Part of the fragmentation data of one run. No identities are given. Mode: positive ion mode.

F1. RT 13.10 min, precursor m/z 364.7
71.2,17 72.2,5 81.0,6 84.9,4 85.2,7
89.1,100 90.2,16 95.2,5 96.1,4 107.2,6
130.1,7 130.2,7 133.2,34 134.2,13 151.2,77
152.3,7 173.5,14 195.3,16 196.3,10 319.6,6
364.7,6

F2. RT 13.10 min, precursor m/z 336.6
71.2,29 85.2,19 89.1,100 90.2,4 107.2,5
130.2,10 133.2,31 151.2,89 152.3,5 257.5,4
319.6,46 320.6,9

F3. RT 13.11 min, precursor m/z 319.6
71.2,32 85.2,20 89.1,100 107.2,5 130.2,5
133.2,20 151.2,43 166.3,7 278.5,12 279.4,16

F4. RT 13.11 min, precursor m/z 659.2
87.1,7 89.1,100 90.2,13 130.2,3 131.2,4
133.2,89 134.2,18 177.3,24 178.3,9 221.4,5
459.7,39 460.7,68 461.7,16

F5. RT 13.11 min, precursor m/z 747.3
87.1,11 89.1,100 90.2,4 130.2,9 131.2,5
133.2,90 134.2,7 173.5,6 177.3,26 221.4,5
283.5,4 503.8,4 547.9,68 548.9,22 747.3,56

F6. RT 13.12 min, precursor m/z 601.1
87.1,5 89.1,100 90.2,4 130.2,3 131.2,3
133.2,78 134.2,5 173.5,5 177.3,21 221.4,6
283.5,3 327.5,4 371.6,8 415.7,74 416.7,17
560.1,12 561.1,8 584.0,7 601.1,35

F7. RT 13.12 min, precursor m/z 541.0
87.1,6 89.1,83 90.2,4 103.1,4 130.2,6
131.2,3 133.2,76 134.2,5 173.5,26 177.3,17
197.4,6 239.4,5 263.1,3 283.5,4 327.5,100
328.5,23 341.5,11 523.9,3 540.9,3 541.0,13
541.1,4

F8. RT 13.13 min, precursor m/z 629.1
87.1,10 89.1,100 133.2,86 141.1,4 173.5,27
177.3,26 221.4,6 255.5,7 305.6,5 370.9,5
415.7,87 416.7,17 588.1,11 589.1,7 612.1,5
629.0,14 629.1,32

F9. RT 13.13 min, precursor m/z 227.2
59.9,6 63.7,5 67.0,6 76.1,5 79.5,5
91.1,100 100.2,11 101.1,11 112.4,7 118.1,10
121.0,6 127.7,5 141.1,9 146.8,5 146.8,9
146.9,8 167.3,8 171.0,6 173.5,11 173.7,6
209.4,7

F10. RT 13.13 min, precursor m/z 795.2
90.1,5 90.3,5 91.5,5 92.4,5 109.3,5
112.2,7 120.8,7 123.4,7 141.1,7 143.6,8
167.6,7 171.0,8 173.5,55 209.3,33 237.3,100
238.4,14 254.1,10 273.0,11 286.0,9 293.5,59
294.5,13 461.2,10 554.7,9 617.3,11 720.4,11
778.2,24 779.2,22

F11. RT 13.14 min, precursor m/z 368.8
63.7,13 66.2,11 67.1,10 75.3,12 76.9,12
79.1,12 84.6,12 84.8,12 85.1,11 103.0,13
104.9,12 125.6,12 173.5,69 173.5,20 213.7,14
310.6,59 324.6,100 325.7,22

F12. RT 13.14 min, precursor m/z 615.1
87.1,7 89.1,91 130.2,7 133.2,95 134.2,5
177.3,29 221.4,7 283.5,4 327.5,5 371.6,5
415.7,100 416.7,19 615.1,43

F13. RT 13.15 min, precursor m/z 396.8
65.8,3 70.6,3 71.2,6 89.1,23 90.2,5
100.5,3 112.1,3 133.2,4 133.2,11 134.2,6
146.9,4 173.5,10 195.3,12 196.3,8 197.3,4
200.4,3 239.4,7 259.1,4 288.3,3 335.6,6
352.7,7 379.7,8 387.3,4 396.8,100 396.9,7

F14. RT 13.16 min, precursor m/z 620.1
79.1,3 81.3,3 133.2,4 151.2,2 158.2,3
173.5,7 173.5,21 180.3,3 184.9,3 284.5,3
351.8,3 381.2,3 394.1,4 402.1,3 460.4,2
551.2,3 617.3,3 620.0,6 620.1,100

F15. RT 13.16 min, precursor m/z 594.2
173.5,3 173.5,4 282.6,3 309.6,33 310.6,100
311.6,21 327.6,3 327.7,31 328.7,8 338.7,3
594.2,37

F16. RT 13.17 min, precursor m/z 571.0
87.1,4 89.1,84 90.2,3 130.2,7 133.2,81
134.2,5 177.3,26 221.4,4 283.5,5 327.5,6
371.6,100 372.6,22 571.0,26

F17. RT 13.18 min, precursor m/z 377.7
71.2,21 81.0,4 81.2,4 82.6,3 85.2,10
89.1,100 90.2,5 107.2,7 130.2,4 133.2,44
134.2,4 151.2,17 173.5,26 177.3,10 195.3,87
196.3,5 248.1,3 377.6,4 377.7,7

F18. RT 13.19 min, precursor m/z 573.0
87.1,6 89.1,100 90.2,28 91.2,9 133.2,91
134.2,29 135.2,9 146.9,4 173.5,3 177.3,20
178.3,10 179.3,4 329.5,3 371.6,23 372.6,53
373.6,74 374.6,19 532.0,4 573.0,38

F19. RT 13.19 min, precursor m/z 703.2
87.1,10 89.1,100 90.2,4 130.2,8 131.2,4
133.2,94 134.2,5 173.5,4 177.3,35 221.4,6
283.5,5 459.7,4 503.8,73 504.8,21 703.2,53

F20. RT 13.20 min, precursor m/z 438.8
89.1,55 133.2,42 151.2,5 177.3,8 195.3,4
239.4,100 240.4,8 421.8,8

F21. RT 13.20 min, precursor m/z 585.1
87.1,6 89.1,100 90.2,4 103.1,4 133.2,80
146.8,3 146.9,4 177.3,25 197.4,3 221.4,6
255.5,5 283.1,3 283.5,5 371.6,80 372.6,18
540.1,5 585.1,35

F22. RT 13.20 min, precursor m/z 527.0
89.1,64 90.2,3 130.2,7 133.2,68 134.2,5
177.3,19 221.4,3 239.4,4 283.5,4 327.5,100
328.5,20 509.9,3 527.0,16

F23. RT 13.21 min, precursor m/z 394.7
71.2,4 89.1,51 107.2,4 133.2,31 151.2,6
177.3,7 195.3,100 196.3,8 377.7,9

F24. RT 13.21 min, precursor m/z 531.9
81.5,2 86.0,1 89.1,2 90.5,1 91.2,1
91.6,1 121.2,1 133.3,1 133.3,2 145.0,1
167.5,1 173.5,9 204.3,1 315.5,1 339.0,1
379.7,2 382.1,1 423.9,1 531.9,100 532.0,14

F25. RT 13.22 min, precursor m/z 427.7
68.3,4 69.7,3 81.0,3 81.6,3 85.2,3
101.4,3 102.1,3 107.9,3 111.0,3 122.2,3
129.2,3 133.2,4 173.5,26 189.2,4 191.7,3
260.4,3 301.4,5 315.4,5 319.6,5 336.7,3
353.6,3 427.7,100 427.7,5

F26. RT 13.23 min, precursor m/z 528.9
87.1,4 89.1,100 90.2,24 91.2,10 133.2,83
134.2,33 135.2,10 173.5,15 177.3,18 178.3,12
179.3,5 239.4,5 327.5,34 328.5,78 329.5,88
330.5,14 511.9,7 512.9,3 529.0,25

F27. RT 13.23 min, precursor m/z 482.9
89.1,100 90.2,20 130.2,9 133.2,72 134.2,23
177.3,20 178.3,11 195.3,6 239.4,5 240.4,3
283.5,99 284.5,97 285.5,15 466.8,8

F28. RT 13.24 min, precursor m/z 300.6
57.1,13 58.1,7 62.1,100 71.2,6 74.0,4
89.1,9 95.2,8 133.2,5 134.9,4 143.0,4
146.8,7 146.9,4 146.9,4 147.7,4 158.8,4
173.5,12 259.5,6 260.4,5 278.6,4 282.6,4
283.5,6 283.5,12 300.6,27

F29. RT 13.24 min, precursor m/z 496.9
87.1,3 89.1,64 103.1,4 130.2,5 133.2,48
173.5,5 177.3,18 195.3,4 239.4,4 283.5,100
284.5,13 297.4,4 479.9,6 496.9,8

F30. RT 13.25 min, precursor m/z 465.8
83.0,4 85.2,5 87.1,12 89.1,100 90.2,5
133.2,69 138.7,5 146.8,4 146.9,4 151.2,6
173.5,6 173.5,6 177.3,15 181.3,5 195.3,6
211.4,5 230.1,4 238.0,4 239.4,90 255.5,5
283.5,54 448.1,4 465.7,7

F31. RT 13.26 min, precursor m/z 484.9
89.1,100 90.2,24 91.2,11 130.2,3 133.2,59
134.2,26 135.2,10 177.3,15 178.3,9 179.3,5
195.3,5 240.4,4 283.5,45 284.5,81 285.5,92
286.5,6 467.8,7 484.9,14

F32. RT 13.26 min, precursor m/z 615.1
87.1,6 89.1,99 90.2,3 130.2,9 133.2,96
134.2,5 173.5,4 177.3,32 178.3,3 221.4,6
283.5,4 327.5,6 371.6,5 415.7,100 416.7,23
598.1,4 615.1,51

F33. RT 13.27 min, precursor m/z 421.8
71.2,4 85.2,6 89.1,100 90.2,3 113.2,8
130.2,4 133.2,74 149.2,4 151.2,9 177.3,13
195.3,47 211.4,3 239.4,82 240.4,7 255.5,3

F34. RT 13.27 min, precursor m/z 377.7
89.1,89 107.2,8 130.2,9 133.2,49 151.2,10
173.5,4 177.3,9 195.3,100 196.3,8

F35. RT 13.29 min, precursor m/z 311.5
135.2,59 161.3,100 162.3,5 177.2,13 203.3,4
255.4,4 270.5,4 311.5,96

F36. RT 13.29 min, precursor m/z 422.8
68.1,4 71.2,6 81.0,6 87.1,7 89.1,73
90.2,13 107.2,4 110.8,3 113.2,7 127.2,11
130.1,4 133.2,40 134.2,7 138.9,4 146.8,5
146.8,5 146.9,4 146.9,4 173.5,7 177.3,6
195.3,100 211.4,5 227.2,4 239.4,27 240.4,17
255.5,5 377.7,5 422.8,20

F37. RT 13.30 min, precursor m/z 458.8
173.5,6 194.3,5 308.6,100 309.6,19 417.6,3
458.8,10

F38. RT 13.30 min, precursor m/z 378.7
63.0,3 71.2,7 81.0,4 82.9,3 89.1,100
90.2,22 91.1,4 107.2,5 133.2,50 134.2,16
151.2,35 157.0,3 173.0,3 173.5,11 173.5,8
177.3,10 185.1,6 195.3,81 196.3,47 197.3,6
213.1,4 216.0,3 222.3,3 232.3,9 250.3,7
332.6,5 338.7,27 378.7,6

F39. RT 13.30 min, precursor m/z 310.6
135.2,61 161.3,100 177.2,12 203.3,3 255.4,3
270.5,5 310.6,8

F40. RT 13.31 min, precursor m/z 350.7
89.1,61 107.2,3 130.2,7 133.2,10 151.2,100
152.3,5

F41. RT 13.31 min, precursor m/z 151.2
64.1,4 73.5,3 78.1,7 80.8,3 87.1,13
89.1,100 89.6,8 98.6,18 109.0,4 110.2,6
114.1,16 117.3,3 130.2,6 133.2,4 151.3,9
151.3,14 151.3,4

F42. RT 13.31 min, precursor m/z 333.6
71.2,11 85.2,4 89.1,99 90.2,5 107.2,5
130.1,5 130.2,6 133.2,20 146.9,4 151.2,100
152.3,4 165.2,5 173.5,5

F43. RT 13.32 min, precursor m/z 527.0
87.1,3 89.1,100 90.2,18 130.2,9 133.2,92
134.2,27 173.5,5 177.3,21 178.3,9 221.4,4
239.4,5 283.5,4 284.5,3 327.5,76 328.5,89
329.5,21 510.9,10

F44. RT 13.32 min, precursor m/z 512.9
89.1,88 90.2,4 130.2,3 133.2,78 134.2,4
173.5,9 177.3,22 221.4,5 239.4,6 283.5,11
327.5,100 328.5,20 495.9,11 496.9,4 512.9,17

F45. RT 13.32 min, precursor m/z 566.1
281.6,37 282.6,100 283.6,20 299.6,33 300.6,8
309.6,32 310.6,98 311.6,23 327.7,29 328.7,6
566.1,61

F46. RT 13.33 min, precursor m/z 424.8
89.1,55 130.2,6 133.2,44 151.2,4 173.5,3
177.3,8 195.3,8 239.4,100 240.4,9 407.7,9

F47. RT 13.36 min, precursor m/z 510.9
89.1,21 128.2,4 133.2,18 146.8,6 146.9,6
169.9,4 182.1,3 253.5,20 254.5,69 254.5,22
255.5,22 255.5,65 271.5,25 272.5,28 281.6,19
282.6,52 282.6,19 283.5,32 283.6,61 299.6,22
300.6,26 396.3,4 412.0,4 510.9,7 510.9,19
511.0,100 511.1,6

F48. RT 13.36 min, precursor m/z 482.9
89.1,64 130.2,6 133.2,52 177.3,17 195.3,5
239.4,4 283.5,100 284.5,12 465.8,7 482.9,6

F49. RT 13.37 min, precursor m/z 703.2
85.2,4 87.1,10 89.1,100 90.2,3 130.2,4
131.2,5 133.2,83 134.2,4 173.5,8 173.5,19
177.3,27 221.4,4 271.5,4 283.5,4 315.6,3
445.1,3 503.8,56 504.8,20 516.6,3 686.2,7
687.2,5 703.2,46

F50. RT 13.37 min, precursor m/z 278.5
151.2,47 166.3,100 219.3,8 278.5,99

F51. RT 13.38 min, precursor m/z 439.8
89.1,74 90.2,15 133.2,55 134.2,20 151.2,6
177.3,9 178.3,4 195.3,5 239.4,100 240.4,79
241.4,8 422.8,10

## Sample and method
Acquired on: Orbitrap ID-X
Run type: pooled QC
Method: Orbitrap ID-X, positive mode, MS2
Project: DOM Interlab-LCMS 2021 - lab13
